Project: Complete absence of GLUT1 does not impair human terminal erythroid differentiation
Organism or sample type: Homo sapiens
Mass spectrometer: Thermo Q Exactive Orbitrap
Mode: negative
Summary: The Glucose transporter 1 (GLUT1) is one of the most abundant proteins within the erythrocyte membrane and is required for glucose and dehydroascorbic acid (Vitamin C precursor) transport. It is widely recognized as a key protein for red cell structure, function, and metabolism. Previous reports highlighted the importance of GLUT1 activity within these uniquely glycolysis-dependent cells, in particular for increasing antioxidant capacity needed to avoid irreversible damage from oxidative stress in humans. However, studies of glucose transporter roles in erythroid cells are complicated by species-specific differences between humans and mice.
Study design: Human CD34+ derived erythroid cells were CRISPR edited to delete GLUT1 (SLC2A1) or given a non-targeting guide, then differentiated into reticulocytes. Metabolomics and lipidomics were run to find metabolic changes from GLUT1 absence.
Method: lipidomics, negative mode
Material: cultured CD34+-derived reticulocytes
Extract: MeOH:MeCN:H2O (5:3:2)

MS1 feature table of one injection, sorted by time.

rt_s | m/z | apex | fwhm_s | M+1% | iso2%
247 | 145.8645 | 4.0e4 | 36 | - | -
247 | 425.3645 | 1.5e4 | 4 | - | -
247 | 443.2426 | 4.5e4 | 56 | - | -
247 | 347.0354 | 1.7e4 | 4 | - | -
247 | 291.1605 | 1.7e4 | 28 | - | -
247 | 473.2395 | 1.4e4 | 4 | - | -
248 | 391.3166 | 4.0e4 | 61 | - | -
248 | 130.9950 | 2.2e4 | 33 | - | -
248 | 154.0500 | 1.6e4 | 5 | - | -
248 | 169.0498 | 1.5e4 | 4 | - | -
248 | 145.8644 | 3.8e4 | 5 | - | -
248 | 212.1289 | 2.1e4 | 17 | - | -
248 | 126.0549 | 2.0e4 | 16 | - | -
248 | 285.1710 | 1.8e4 | 16 | - | -
249 | 239.0775 | 1.0e5 | 83 | - | -
249 | 429.1245 | 2.0e4 | 40 | - | -
249 | 317.1971 | 1.8e4 | 4 | - | -
249 | 141.0658 | 1.7e4 | 7 | - | -
249 | 180.1023 | 1.9e4 | 8 | - | -
249 | 197.0926 | 1.8e4 | 10 | - | -
249 | 438.1080 | 1.7e4 | 2 | - | -
249 | 325.1665 | 1.5e4 | 3 | - | -
249 | 288.1821 | 1.4e4 | 3 | - | -
249 | 155.1068 | 1.4e4 | 8 | - | -
249 | 153.8676 | 8.0e4 | 49 | - | -
249 | 343.1917 | 2.5e4 | 69 | - | -
249 | 454.1722 | 2.4e4 | 51 | - | -
249 | 330.2920 | 2.3e4 | 27 | - | -
249 | 385.1872 | 2.0e4 | 8 | - | -
249 | 387.1668 | 1.8e4 | 16 | - | -
249 | 366.2687 | 1.7e4 | 7 | - | -
249 | 393.9447 | 1.6e4 | 3 | - | -
249 | 145.0860 | 1.6e4 | 8 | - | -
249 | 131.0702 | 1.5e4 | 6 | - | -
250 | 695.2997 | 1.6e4 | 2 | - | -
250 | 243.9673 | 1.6e4 | 5 | - | -
250 | 534.3547 | 2.3e4 | 50 | - | -
250 | 255.1603 | 2.0e4 | 2 | - | -
250 | 213.9634 | 1.8e4 | 3 | - | -
251 | 875.1464 | 2.4e4 | 27 | - | -
251 | 245.9029 | 1.7e4 | 3 | - | -
251 | 299.0443 | 1.7e4 | 15 | - | -
251 | 355.2858 | 1.6e4 | 4 | - | -
251 | 250.0479 | 1.3e5 | 60 | - | -
251 | 267.1239 | 1.6e4 | 6 | - | -
251 | 333.1559 | 1.6e4 | 3 | - | -
251 | 193.0862 | 1.4e4 | 3 | - | -
252 | 195.1133 | 1.4e4 | 3 | - | -
252 | 461.3496 | 1.7e4 | 5 | - | -
252 | 478.2164 | 2.5e4 | 15 | - | -
252 | 551.0326 | 1.5e4 | 3 | - | -
253 | 145.8641 | 3.3e4 | 2 | - | -
253 | 183.9301 | 1.9e4 | 31 | - | -
253 | 425.3642 | 1.6e4 | 5 | - | -
253 | 695.3003 | 2.0e4 | 29 | - | -
253 | 615.1705 | 1.6e4 | 5 | - | -
254 | 691.5657 | 1.7e4 | 10 | - | -
254 | 166.8344 | 1.3e5 | 52 | - | -
254 | 512.3617 | 2.5e4 | 60 | - | -
254 | 294.7088 | 1.9e4 | 14 | - | -
254 | 1160.1689 | 1.6e4 | 8 | - | -
254 | 292.7122 | 1.4e4 | 4 | - | -
255 | 367.2619 | 3.1e4 | 46 | - | -
255 | 299.2231 | 1.5e4 | 4 | - | -
255 | 241.1081 | 5.8e4 | 92 | - | -
255 | 468.2895 | 1.7e4 | 5 | - | -
255 | 549.4250 | 1.4e4 | 3 | - | -
256 | 412.1617 | 1.0e5 | 61 | - | -
256 | 156.0172 | 9.5e4 | 60 | - | -
256 | 143.8675 | 8.0e4 | 70 | - | -
256 | 145.8643 | 3.9e4 | 3 | - | -
256 | 319.0560 | 2.6e4 | 54 | - | -
256 | 297.1346 | 2.1e4 | 38 | - | -
256 | 245.9836 | 2.1e4 | 32 | - | -
256 | 197.1541 | 2.0e4 | 21 | - | -
256 | 606.4487 | 1.8e4 | 20 | - | -
256 | 691.5200 | 1.8e4 | 14 | - | -
256 | 534.1346 | 1.8e4 | 13 | - | -
256 | 348.0720 | 1.7e4 | 12 | - | -
256 | 375.1666 | 1.7e4 | 7 | - | -
256 | 172.1416 | 1.6e4 | 4 | - | -
256 | 375.2019 | 1.6e4 | 6 | - | -
256 | 269.1032 | 1.5e4 | 4 | - | -
256 | 321.0529 | 1.4e4 | 3 | - | -
256 | 310.0038 | 2.3e4 | 37 | - | -
256 | 373.3146 | 2.0e4 | 30 | - | -
256 | 569.3299 | 1.7e4 | 11 | - | -
256 | 818.5921 | 1.7e4 | 6 | - | -
256 | 169.8304 | 1.7e4 | 9 | - | -
256 | 141.0910 | 1.6e4 | 15 | - | -
256 | 511.3587 | 7.2e4 | 57 | - | -
256 | 200.9042 | 6.5e4 | 62 | - | -
256 | 445.2427 | 2.6e4 | 64 | - | -
256 | 200.8584 | 2.3e4 | 57 | - | -
256 | 343.1404 | 2.3e4 | 53 | - | -
256 | 519.3907 | 1.9e4 | 16 | - | -
256 | 347.0354 | 1.9e4 | 18 | - | -
256 | 773.6340 | 1.8e4 | 4 | - | -
256 | 249.8169 | 1.7e4 | 3 | - | -
256 | 213.9634 | 1.6e4 | 4 | - | -
256 | 167.0705 | 1.5e4 | 3 | - | -
257 | 252.0450 | 9.3e4 | 60 | - | -
257 | 171.8878 | 9.2e4 | 55 | - | -
257 | 173.8849 | 6.4e4 | 52 | - | -
257 | 425.1854 | 3.6e4 | 61 | - | -
257 | 144.8686 | 2.9e4 | 48 | - | -
257 | 503.2012 | 2.8e4 | 53 | - | -
257 | 146.8657 | 2.6e4 | 47 | - | -
257 | 429.2134 | 2.6e4 | 64 | - | -
257 | 371.1717 | 2.5e4 | 64 | - | -
257 | 587.3404 | 2.5e4 | 33 | - | -
257 | 481.3026 | 2.4e4 | 9 | - | -
257 | 341.2698 | 2.3e4 | 33 | - | -
257 | 840.5766 | 2.1e4 | 3 | - | -
257 | 299.0444 | 1.8e4 | 11 | - | -
257 | 317.1970 | 1.7e4 | 22 | - | -
257 | 431.1936 | 1.7e4 | 9 | - | -
257 | 225.1494 | 1.5e4 | 2 | - | -
257 | 383.3173 | 1.4e4 | 5 | - | -
257 | 329.1972 | 1.4e4 | 4 | - | -
257 | 510.3649 | 6.1e4 | 51 | - | -
257 | 414.1587 | 3.4e4 | 58 | - | -
257 | 343.2127 | 2.0e4 | 39 | - | -
257 | 594.1236 | 1.7e4 | 6 | - | -
257 | 381.3742 | 1.7e4 | 4 | - | -
257 | 459.2240 | 1.6e4 | 4 | - | -
258 | 501.2057 | 8.0e4 | 61 | - | -
258 | 145.8642 | 3.9e4 | 2 | - | -
258 | 157.9073 | 3.2e4 | 56 | - | -
258 | 527.2563 | 2.6e4 | 65 | - | -
258 | 423.3847 | 2.2e4 | 7 | - | -
258 | 258.9008 | 1.8e4 | 6 | - | -
258 | 968.1958 | 1.7e4 | 6 | - | -
258 | 523.3784 | 1.6e4 | 8 | - | -
258 | 128.9980 | 3.0e4 | 55 | - | -
258 | 227.0227 | 2.9e4 | 52 | - | -
258 | 393.1477 | 2.4e4 | 51 | - | -
258 | 275.1504 | 2.3e4 | 66 | - | -
258 | 221.0667 | 2.2e4 | 63 | - | -
258 | 347.1715 | 1.9e4 | 6 | - | -
258 | 209.9588 | 1.9e4 | 10 | - | -
259 | 167.8335 | 1.5e5 | 61 | - | -
259 | 263.9500 | 1.5e5 | 64 | - | -
259 | 391.3056 | 5.5e4 | 56 | - | -
259 | 567.2974 | 3.2e4 | 70 | - | -
259 | 417.2132 | 2.7e4 | 65 | - | -
259 | 438.1077 | 2.4e4 | 12 | - | -
259 | 650.1399 | 2.3e4 | 41 | - | -
259 | 253.1447 | 2.3e4 | 40 | - | -
259 | 317.0588 | 2.1e4 | 33 | - | -
259 | 311.1504 | 2.0e4 | 30 | - | -
259 | 471.2607 | 1.9e4 | 21 | - | -
259 | 227.9730 | 1.8e4 | 6 | - | -
259 | 365.2652 | 7.8e4 | 56 | 30 | -
259 | 168.8314 | 5.1e4 | 51 | - | -
259 | 519.2970 | 4.3e4 | 68 | - | -
259 | 137.0266 | 4.3e4 | 72 | - | -
259 | 495.2158 | 1.6e4 | 6 | - | -
259 | 537.3832 | 1.6e4 | 11 | - | -
259 | 229.0715 | 1.5e4 | 10 | - | -
259 | 227.9896 | 1.4e4 | 5 | - | -
260 | 413.1551 | 1.4e5 | 61 | - | -
260 | 344.0778 | 5.0e4 | 53 | - | -
260 | 211.9527 | 4.9e4 | 50 | - | -
260 | 209.0852 | 3.3e4 | 73 | - | -
260 | 283.1555 | 2.6e4 | 66 | - | -
260 | 341.1736 | 2.5e4 | 49 | - | -
260 | 306.1352 | 1.8e4 | 4 | - | -
260 | 383.2807 | 1.6e4 | 10 | - | -
260 | 172.1416 | 1.5e4 | 4 | - | -
260 | 329.1243 | 1.4e4 | 4 | - | -
260 | 346.0750 | 4.6e4 | 57 | - | -
260 | 145.8643 | 3.9e4 | 2 | - | -
260 | 158.0142 | 3.2e4 | 57 | - | -
260 | 375.2939 | 2.1e4 | 17 | - | -
260 | 371.0661 | 1.7e4 | 12 | - | -
260 | 465.4316 | 1.6e4 | 3 | - | -
260 | 234.1579 | 1.5e4 | 13 | - | -
260 | 369.3013 | 2.8e4 | 69 | - | -
260 | 551.0329 | 2.0e4 | 8 | - | -
260 | 299.2230 | 1.8e4 | 13 | - | -
260 | 325.1663 | 1.7e4 | 9 | - | -
260 | 302.1481 | 1.7e4 | 18 | - | -
260 | 249.8169 | 1.6e4 | 9 | - | -
261 | 453.2050 | 7.8e4 | 59 | 33 | -
261 | 359.1716 | 3.1e4 | 65 | - | -
261 | 475.3825 | 2.3e4 | 13 | - | -
261 | 285.1709 | 2.0e4 | 25 | - | -
261 | 183.1383 | 1.9e4 | 21 | - | -
261 | 876.1463 | 1.9e4 | 14 | - | -
261 | 762.5629 | 1.6e4 | 7 | - | -
261 | 187.8841 | 4.7e4 | 60 | - | -
261 | 366.2214 | 2.5e4 | 58 | - | -
261 | 341.2333 | 2.4e4 | 60 | - | -
261 | 467.1237 | 2.3e4 | 31 | - | -
261 | 431.1934 | 2.0e4 | 23 | - | -
261 | 254.0421 | 1.9e4 | 30 | - | -
261 | 150.0009 | 1.8e4 | 25 | - | -
261 | 337.2368 | 1.4e4 | 5 | - | -
261 | 453.3953 | 1.3e4 | 3 | - | -
